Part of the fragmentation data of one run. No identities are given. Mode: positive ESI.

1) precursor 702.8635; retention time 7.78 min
vs above 60% of base peak | 226.9512
s 25-60% | 90.9781, 158.9639
m 5-25% | 80.9492, 216.9263, 226.9302, 227.9582, 294.9443, 362.9252, 430.9207
w below 5% | 81.0345, 184.0756, 296.8710, 306.8988, 563.5104

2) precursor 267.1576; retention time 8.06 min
vs above 60% of base peak | 244.8857, 267.1565
s 25-60% | 216.8906, 234.9011
m 5-25% | 81.0709, 99.0455, 107.0864, 109.0663, 123.0818, 191.1090, 209.1203, 217.8943, 220.9096, 243.8941, 245.8895, 249.1521
w below 5% | 85.0659, 95.0868, 121.1024, 125.0607, 133.1026, 145.1027, 149.0970, 161.0977, 220.8890, 226.8773, 231.1405, 245.0482

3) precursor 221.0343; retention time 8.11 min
vs above 60% of base peak | 198.0183
s 25-60% | 200.0197
m 5-25% | 90.9781, 119.0506, 154.0286, 178.1227, 199.0218, 221.0346
w below 5% | 91.0551, 156.0279, 163.0413, 199.9991

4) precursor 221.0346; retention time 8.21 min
vs above 60% of base peak | 198.0185
s 25-60% | 200.0199
m 5-25% | 90.9771, 119.0496, 154.0308, 178.1226, 199.0222, 221.0346
w below 5% | 91.0555, 135.0453, 156.0289, 163.0414, 199.9993

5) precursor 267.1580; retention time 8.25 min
vs above 60% of base peak | 244.8857, 267.1562
s 25-60% | 216.8908, 234.9008
m 5-25% | 81.0711, 99.0454, 109.0660, 121.1026, 123.0814, 209.1203, 231.1397, 243.8938, 249.1522
w below 5% | 93.0709, 95.0501, 95.0866, 107.0867, 121.0663, 125.0610, 135.0819, 149.0974, 163.1127, 167.1078, 189.1293, 191.1077, 220.9090, 226.8797, 245.8897

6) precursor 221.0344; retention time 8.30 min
vs above 60% of base peak | 198.0185
s 25-60% | 200.0166
m 5-25% | 90.9771, 154.0290, 178.1227, 199.0222, 221.0342
w below 5% | 119.0494, 163.0399

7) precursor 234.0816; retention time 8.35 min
vs above 60% of base peak | 99.9884, 113.9640, 117.9989, 118.0878, 193.9305, 211.9438, 234.0818
s 25-60% | 131.9758, 206.9811
m 5-25% | 81.8867, 84.9609, 88.0227, 105.0710, 107.0868, 109.0659, 133.1028, 140.9923, 167.0748, 169.0409, 179.1091, 186.1364, 188.9258, 212.9383

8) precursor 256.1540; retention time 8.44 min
vs above 60% of base peak | 140.0682
m 5-25% | 84.9606, 95.0865, 228.9127, 232.9312, 234.9551
w below 5% | 81.0711, 83.0869, 89.0608, 111.0818, 121.1021, 133.1033, 149.1348, 200.9205, 233.8968, 250.9402

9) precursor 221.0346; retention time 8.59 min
vs above 60% of base peak | 198.0184
s 25-60% | 200.0167
m 5-25% | 90.9772, 119.0495, 154.0288, 178.1228, 221.0342
w below 5% | 135.0452, 161.0971, 163.0409, 199.0247

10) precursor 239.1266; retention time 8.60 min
vs above 60% of base peak | 105.0338, 163.0775, 194.9434, 217.9592
s 25-60% | 89.0601, 195.1257, 239.1254
m 5-25% | 81.0710, 83.0503, 83.0870, 84.9608, 90.9781, 93.0710, 95.0504, 95.0870, 99.0454, 107.0866, 109.0659, 123.0816, 125.0971, 133.0870, 164.0793, 181.0506, 193.1238, 200.0186, 200.0687, 200.9199, 216.8955

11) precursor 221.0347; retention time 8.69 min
vs above 60% of base peak | 198.0185
s 25-60% | 200.0165
m 5-25% | 90.9771, 119.0493, 154.0288, 163.0408, 178.1226, 199.0226, 221.0344
w below 5% | 153.9812, 161.0979, 163.0768, 174.9864

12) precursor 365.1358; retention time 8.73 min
vs above 60% of base peak | 90.9781
m 5-25% | 236.2269

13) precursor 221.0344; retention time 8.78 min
vs above 60% of base peak | 198.0185
s 25-60% | 200.0196
m 5-25% | 90.9771, 119.0495, 154.0283, 163.0405, 178.1227, 199.0226, 221.0346
w below 5% | 91.0557, 174.9857, 199.9994

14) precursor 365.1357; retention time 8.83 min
vs above 60% of base peak | 90.9781
s 25-60% | 220.9360
m 5-25% | 95.0437, 105.0685, 134.1575, 170.0212, 234.9644

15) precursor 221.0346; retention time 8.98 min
vs above 60% of base peak | 198.0184
s 25-60% | 200.0195
m 5-25% | 90.9771, 119.0492, 154.0286, 178.1223, 199.0249, 221.0380
w below 5% | 156.0283, 163.0403, 163.0769, 174.9867, 199.9995

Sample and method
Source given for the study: drinking fountain
Mass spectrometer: Q Exactive
Preparation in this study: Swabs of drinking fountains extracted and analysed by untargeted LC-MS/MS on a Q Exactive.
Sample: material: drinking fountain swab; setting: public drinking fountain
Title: Wide MS Course Human Habitat Group 5
Keywords: Metabolomics, Meta-metabolimcs
Repository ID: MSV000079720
